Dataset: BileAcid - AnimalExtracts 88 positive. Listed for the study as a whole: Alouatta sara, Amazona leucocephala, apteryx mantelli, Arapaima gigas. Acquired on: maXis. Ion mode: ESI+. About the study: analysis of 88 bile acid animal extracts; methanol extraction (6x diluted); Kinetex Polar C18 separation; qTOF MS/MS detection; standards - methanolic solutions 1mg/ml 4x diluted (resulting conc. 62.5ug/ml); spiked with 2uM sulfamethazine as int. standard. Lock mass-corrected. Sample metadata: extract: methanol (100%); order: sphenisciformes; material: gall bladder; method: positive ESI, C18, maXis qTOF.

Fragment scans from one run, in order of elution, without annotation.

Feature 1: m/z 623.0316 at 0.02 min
623.0315:1000; 540.0066:919; 477.9894:371; 558.0165:300; 475.9933:224; 455.9857:186; 393.9702:181; 331.9528:117; 413.9761:107; 541.0087:107;
415.9731:102; 351.9623:64; 457.9830:54; 559.0206:46; 353.9541:45; 290.9282:44; 478.9886:41; 269.9366:40; 287.9456:37; 291.9398:36;
333.9507:36

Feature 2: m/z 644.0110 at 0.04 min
644.0099:1000; 602.0320:205; 290.9223:82; 226.9832:81; 540.0035:76; 603.0268:74; 624.8251:56; 435.9878:51; 330.9511:50; 347.9624:49

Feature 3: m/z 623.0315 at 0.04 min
623.0317:1000; 540.0057:883; 477.9895:321; 558.0166:275; 475.9927:178; 393.9709:162; 455.9884:148; 413.9769:117; 415.9725:103; 331.9548:97;
541.0079:94; 351.9595:72; 457.9835:51; 559.0198:44; 290.9302:38; 269.9386:38; 478.9929:38; 287.9454:37

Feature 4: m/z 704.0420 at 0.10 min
644.0136:1000; 602.0197:209; 645.0069:89; 582.0012:54; 622.0132:46; 685.9869:38; 465.9479:37

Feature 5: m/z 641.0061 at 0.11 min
602.0237:1000; 603.0229:307; 582.0189:201; 604.0214:128; 540.0183:124

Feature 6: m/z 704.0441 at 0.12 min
644.0120:1000; 602.0287:210; 645.0074:200; 603.0220:76; 582.0113:58; 540.9947:50; 199.0496:48; 697.9738:46

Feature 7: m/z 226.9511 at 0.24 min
142.0864:1000; 114.0639:334; 209.1304:296; 112.0528:263; 184.0738:261; 125.0719:237; 211.1439:152; 154.0227:137; 110.0733:131; 98.0619:114;
124.9963:104; 182.0906:103; 100.0380:97; 154.0751:95; 135.0940:94; 164.0961:94; 112.0875:89; 126.0611:89; 181.1304:75; 181.1018:74;
95.0616:72; 166.0662:70; 152.0552:69; 195.1214:68; 169.0977:67; 182.1333:65; 210.1273:65; 153.0630:64

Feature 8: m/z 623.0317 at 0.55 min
623.0317:1000; 540.0060:869; 477.9890:326; 558.0172:289; 475.9934:181; 393.9704:167; 455.9866:139; 413.9780:123; 415.9722:121; 541.0061:107;
331.9535:81; 351.9604:68; 289.9420:52; 457.9831:50; 353.9540:42; 559.0200:41; 395.9652:38

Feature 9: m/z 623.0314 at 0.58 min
540.0053:1000; 623.0313:993; 477.9891:378; 558.0157:337; 393.9697:203; 475.9926:189; 455.9875:160; 413.9768:131; 415.9735:129; 541.0078:112;
331.9545:91; 351.9610:73; 289.9432:65; 457.9822:51; 353.9552:49; 395.9653:46; 287.9502:39; 478.9916:37

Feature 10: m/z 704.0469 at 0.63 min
644.0104:1000; 645.0166:154; 602.0235:113; 646.0045:74; 476.9425:45; 660.9904:45

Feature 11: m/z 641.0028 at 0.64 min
602.0245:1000; 540.0182:185; 641.0019:185; 622.0212:171; 488.9468:101

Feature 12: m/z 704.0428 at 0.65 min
644.0153:1000; 602.0227:203; 645.0209:152; 685.9826:92; 602.1970:83

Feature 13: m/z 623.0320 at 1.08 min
623.0323:1000; 540.0059:909; 477.9887:333; 558.0167:288; 475.9929:192; 393.9702:169; 455.9879:143; 541.0080:115; 413.9776:110; 331.9540:104;
415.9716:86; 351.9603:71; 289.9407:55; 457.9824:52; 353.9548:44; 329.9583:40; 478.9853:37

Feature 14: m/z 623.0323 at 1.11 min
623.0319:1000; 540.0062:945; 477.9898:362; 558.0167:285; 475.9937:189; 393.9707:187; 455.9877:172; 413.9776:123; 541.0104:116; 415.9726:111;
331.9537:82; 351.9604:66; 289.9435:53; 457.9833:52; 353.9555:44; 559.0157:39; 373.9630:38

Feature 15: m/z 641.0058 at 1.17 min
602.0293:1000; 603.0211:240; 582.0296:124; 279.4828:105

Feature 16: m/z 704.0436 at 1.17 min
644.0152:1000; 602.0259:167; 645.0144:105; 393.0058:53; 518.0120:50; 623.0479:41; 396.1966:39

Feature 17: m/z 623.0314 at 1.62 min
623.0319:1000; 540.0060:896; 477.9879:342; 558.0161:275; 475.9935:197; 393.9706:190; 455.9868:172; 413.9774:123; 415.9729:118; 541.0095:101;
331.9541:96; 351.9609:74; 457.9828:60; 289.9425:48; 291.9395:39; 353.9554:38

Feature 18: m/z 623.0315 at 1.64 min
623.0320:1000; 540.0057:931; 477.9891:360; 558.0168:307; 475.9926:192; 393.9708:176; 455.9887:153; 541.0092:128; 415.9733:125; 413.9764:124;
331.9537:106; 351.9602:83; 457.9853:57; 333.9502:53; 289.9436:51; 353.9571:43; 287.9483:42; 478.9833:38

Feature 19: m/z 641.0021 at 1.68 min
602.0278:1000; 541.9935:130; 603.0284:122; 149.0134:117; 361.9078:108

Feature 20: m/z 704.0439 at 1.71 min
644.0126:1000; 602.0297:234; 645.0146:76; 334.9897:56; 646.0074:47; 603.0312:40

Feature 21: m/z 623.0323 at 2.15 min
623.0320:1000; 540.0061:947; 477.9894:353; 558.0184:289; 393.9704:200; 475.9933:193; 455.9872:180; 415.9727:149; 541.0084:138; 331.9550:119;
413.9778:114; 351.9608:76; 457.9841:63; 353.9550:56; 478.9895:46; 289.9438:43; 291.9395:38

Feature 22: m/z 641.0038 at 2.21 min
602.0202:1000; 603.0253:259; 582.0234:114

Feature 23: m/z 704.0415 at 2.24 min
644.0096:1000; 645.0140:189; 602.0305:114; 685.9789:97; 508.0274:65; 258.0982:52; 535.3195:52

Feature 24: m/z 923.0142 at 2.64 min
301.0716:1000; 923.0101:504; 302.0773:202; 303.0698:40; 643.9990:38; 622.0225:24

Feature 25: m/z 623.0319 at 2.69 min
623.0314:1000; 540.0056:994; 477.9895:368; 558.0169:302; 475.9925:202; 393.9700:194; 455.9868:163; 413.9768:130; 415.9733:117; 541.0086:115;
351.9598:91; 331.9536:83; 289.9447:58; 457.9811:56; 478.9882:46; 559.0190:40; 353.9567:40; 373.9637:38

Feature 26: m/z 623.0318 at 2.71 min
623.0328:1000; 540.0063:888; 477.9897:346; 558.0168:279; 475.9938:188; 393.9709:181; 455.9877:155; 415.9723:117; 541.0088:115; 413.9791:112;
331.9555:91; 351.9615:83; 289.9426:54; 457.9830:48; 478.9896:41; 373.9631:39; 353.9564:39; 559.0233:38; 290.9272:36

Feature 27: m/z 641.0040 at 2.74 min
602.0164:1000; 603.0173:234; 582.0153:126; 640.9962:123; 542.0057:104; 148.9979:92

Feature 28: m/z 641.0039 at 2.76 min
602.0254:1000; 603.0251:332; 641.0076:215; 518.0117:174; 581.9555:122; 551.2151:119; 432.9602:112; 381.8823:110; 143.0849:106; 327.0102:100

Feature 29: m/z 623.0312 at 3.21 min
623.0318:1000; 540.0059:946; 477.9893:392; 558.0172:324; 475.9931:227; 393.9705:213; 455.9870:167; 413.9772:141; 415.9719:134; 541.0085:115;
331.9537:99; 351.9584:73; 289.9432:62; 457.9847:49; 478.9872:46; 291.9383:41; 353.9553:41; 287.9486:38

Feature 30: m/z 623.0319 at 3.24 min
540.0063:1000; 623.0322:969; 477.9898:396; 558.0168:336; 475.9940:234; 455.9884:196; 393.9709:190; 413.9761:134; 415.9725:120; 541.0103:105;
331.9542:101; 351.9598:86; 457.9829:60; 289.9431:53; 478.9873:47; 291.9421:46; 353.9555:46; 333.9501:41; 559.0205:41; 287.9473:40;
373.9656:38; 352.9457:37; 395.9652:36

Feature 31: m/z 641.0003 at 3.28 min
602.0198:1000; 603.0217:265; 582.0317:233; 641.0062:207; 570.2484:152; 427.9666:138; 152.0693:133; 540.0077:130; 617.9754:125; 255.1644:122;
486.0391:118; 357.0698:115

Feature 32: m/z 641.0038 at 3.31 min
602.0169:1000; 603.0231:140; 441.0026:136; 295.1096:127; 539.9999:114; 324.2033:107; 544.2203:101; 114.0683:98

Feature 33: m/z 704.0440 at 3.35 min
644.0110:1000; 701.3974:623; 702.4027:263; 602.0378:191; 645.0161:136; 177.0070:87; 261.1541:60; 477.9893:60; 582.0110:59; 404.1138:55;
417.1393:55; 602.1654:55

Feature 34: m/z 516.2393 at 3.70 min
148.0030:1000; 516.2374:276; 335.2374:252; 208.0645:200; 319.2452:196; 227.1398:179; 126.0195:168; 209.1351:158; 209.0660:149; 462.2647:126;
353.2481:113; 498.2234:110; 149.9986:98; 159.1174:94; 255.2123:92; 213.1610:87; 317.2185:85; 197.1321:85; 214.1646:82; 133.1054:81;
372.2714:78; 378.1881:77; 237.1747:76; 351.2313:74; 225.1604:74; 157.0988:73; 229.1588:70; 255.1729:70

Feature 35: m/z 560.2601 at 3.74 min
560.2659:1000; 558.2469:164; 554.2443:40; 228.1226:34; 517.1876:33; 147.1186:29; 540.2296:29; 552.2025:29; 516.1909:28; 463.2663:28;
335.2616:27; 351.2281:26

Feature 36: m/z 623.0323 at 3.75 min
623.0318:1000; 540.0059:931; 477.9897:377; 558.0172:301; 475.9929:196; 393.9696:187; 455.9881:162; 415.9719:128; 413.9760:125; 541.0115:115;
331.9532:91; 351.9601:82; 289.9429:54; 457.9843:47; 478.9899:45; 269.9382:43; 333.9486:38

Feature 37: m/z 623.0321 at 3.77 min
623.0311:1000; 540.0061:956; 477.9890:427; 558.0153:316; 475.9932:231; 455.9875:205; 393.9706:204; 413.9758:154; 415.9731:124; 541.0095:110;
331.9535:110; 351.9608:79; 289.9424:62; 457.9837:60; 353.9559:53; 559.0198:46; 478.9935:44; 373.9638:42; 329.9579:42; 269.9371:41;
287.9475:40; 395.9663:39; 333.9482:37; 391.9752:36

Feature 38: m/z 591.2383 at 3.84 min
568.2264:1000; 569.2270:272; 586.2377:147; 516.1788:134; 570.2308:129; 550.2189:123; 534.2086:82; 572.2523:69; 536.2345:65; 587.2333:62;
588.2549:59; 554.2479:54; 535.2126:54; 464.3068:50; 341.2501:43; 148.0037:43; 571.2297:43; 551.2269:40; 552.2282:40; 267.1863:34;
277.1330:33; 485.0297:30; 219.1386:30; 591.2447:30; 233.0782:29

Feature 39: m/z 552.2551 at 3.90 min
148.0036:1000; 429.2594:752; 335.2389:577; 411.2492:574; 447.2726:382; 460.2527:374; 393.2416:341; 482.2303:310; 518.2537:281; 536.2651:256;
500.2444:247; 430.2657:238; 336.2391:233; 462.2568:174; 317.2282:139; 478.2600:139; 208.0623:123; 479.2651:122; 448.2682:109; 227.1415:108;
501.2470:108; 461.2507:106; 353.2486:99; 534.2153:98; 337.2494:96; 519.2585:90; 375.2393:89; 498.2047:81

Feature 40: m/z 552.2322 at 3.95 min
552.2292:1000; 534.2170:500; 500.2436:214; 411.2475:211; 535.2181:189; 550.1923:170; 148.0013:151; 429.2611:138; 397.3062:135; 532.1810:107;
335.2374:90; 460.2578:86; 427.2213:73; 536.2620:70; 518.2499:69; 514.1771:62; 353.2492:61; 336.2417:55; 517.2128:53; 502.2449:52;
536.2192:51; 501.2347:46; 115.9705:45; 393.2368:44; 516.2106:44; 191.1168:43; 225.1606:41; 518.2166:41

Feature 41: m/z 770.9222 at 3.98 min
496.2729:1000; 335.2361:330; 460.2501:310; 514.2880:303; 497.2792:258; 478.2622:224; 515.2919:176; 498.2674:127; 336.2407:118; 516.2943:74;
371.2560:60; 279.1750:56; 461.2476:51; 479.2647:48; 353.2384:36; 462.2421:36; 558.2545:35; 208.0648:34; 536.2607:33; 372.2540:33;
644.0129:32; 354.2499:31; 267.1749:28; 251.1542:27; 317.2254:27; 544.7607:26; 175.0802:26; 570.2493:25

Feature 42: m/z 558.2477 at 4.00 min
558.2435:1000; 556.2367:88; 126.0259:63; 538.2397:49; 303.1177:45; 410.2024:44; 539.2318:44

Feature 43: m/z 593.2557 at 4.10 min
570.2390:1000; 552.2294:350; 571.2426:278; 572.2375:191; 588.2490:170; 553.2308:169; 534.2200:99; 554.2326:66; 590.2702:53; 589.2465:45;
593.2595:34; 517.2063:33; 536.1993:32; 536.2327:28; 195.1124:26; 550.1852:26; 328.0504:24; 308.0453:23; 337.1104:23; 556.2264:22;
126.0238:21; 303.1296:21; 306.0290:21

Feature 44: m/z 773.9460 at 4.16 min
462.2666:1000; 480.2771:376; 463.2699:301; 498.2886:271; 516.2986:226; 337.2521:182; 481.2800:117; 464.2680:87; 499.2920:76; 208.0630:69;
517.3018:65; 338.2548:49; 482.2772:29; 319.2410:26; 500.2885:22

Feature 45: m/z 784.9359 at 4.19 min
462.2664:1000; 538.2807:948; 516.2990:364; 539.2820:312; 463.2693:284; 498.2871:223; 337.2530:208; 520.2699:186; 208.0631:170; 480.2743:160;
517.3019:115; 540.2812:91; 413.2665:89; 502.2586:84; 464.2710:78; 499.2901:65; 431.2755:64; 148.0040:58; 338.2539:49; 521.2736:48;
481.2773:36; 484.2468:34; 518.3011:32; 503.2589:24; 414.2684:23; 209.0663:23; 432.2790:21

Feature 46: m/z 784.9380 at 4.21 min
538.2794:1000; 462.2668:896; 516.2985:313; 463.2701:268; 539.2848:261; 337.2513:230; 498.2876:188; 480.2771:176; 520.2704:167; 208.0628:159;
517.3046:100; 540.2780:98; 413.2653:93; 464.2692:90; 502.2579:83; 499.2915:70; 481.2815:69; 431.2758:67; 148.0034:58; 521.2753:58;
338.2541:46; 414.2689:29; 518.3054:28; 484.2489:25

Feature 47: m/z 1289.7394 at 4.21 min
516.2984:1000; 1031.5872:667; 1032.5916:407; 517.3028:310; 498.2887:227; 1033.5894:217; 462.2682:186; 480.2754:138; 518.2996:102; 1034.5942:76;
499.2880:54; 463.2671:50; 641.3164:44; 481.2803:35; 464.2609:27; 642.3175:27

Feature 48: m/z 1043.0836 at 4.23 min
538.2808:1000; 516.2976:885; 462.2674:424; 498.2875:260; 517.3018:233; 539.2815:228; 1031.5917:199; 480.2782:198; 518.3050:117; 463.2664:96;
540.2821:96; 1032.5913:82; 499.2892:71; 481.2799:69; 520.2737:66; 337.2539:57; 1033.5907:52; 641.3077:28; 1034.5953:25; 541.2756:22

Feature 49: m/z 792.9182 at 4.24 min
462.2669:1000; 538.2792:767; 480.2777:371; 337.2540:303; 560.2611:290; 463.2709:275; 516.2992:259; 498.2889:230; 539.2921:214; 208.0613:178;
500.2159:165; 481.2746:142; 520.2681:128; 413.2666:97; 464.2706:88; 540.2908:77; 518.2211:70; 521.2700:70; 517.2971:61; 338.2647:55;
499.2969:53; 536.2424:45; 500.2830:43; 561.2587:42; 431.2724:42; 502.2616:42; 554.2471:41; 309.2576:40

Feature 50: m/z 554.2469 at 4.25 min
554.2451:1000; 536.2336:260; 537.2390:116; 475.3434:113; 518.2230:101; 534.1948:79; 516.1846:78; 520.2702:64; 476.3415:53; 253.1936:45;
208.0639:44; 520.2156:44; 519.2042:37; 502.2537:34; 501.2097:32; 500.2181:28; 166.0654:27; 552.2291:27; 315.1797:26; 181.9773:26;
217.9986:26; 502.2007:26; 259.1422:25; 163.9725:24; 184.0740:24; 267.2320:21; 504.2998:21; 517.1784:21

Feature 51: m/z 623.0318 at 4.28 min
623.0314:1000; 540.0051:887; 477.9892:344; 558.0157:292; 475.9928:210; 393.9695:200; 455.9865:175; 413.9767:139; 415.9725:113; 331.9535:112;
541.0082:104; 351.9592:69; 457.9820:60; 289.9426:53; 478.9860:47; 291.9368:41; 559.0186:41; 333.9480:36
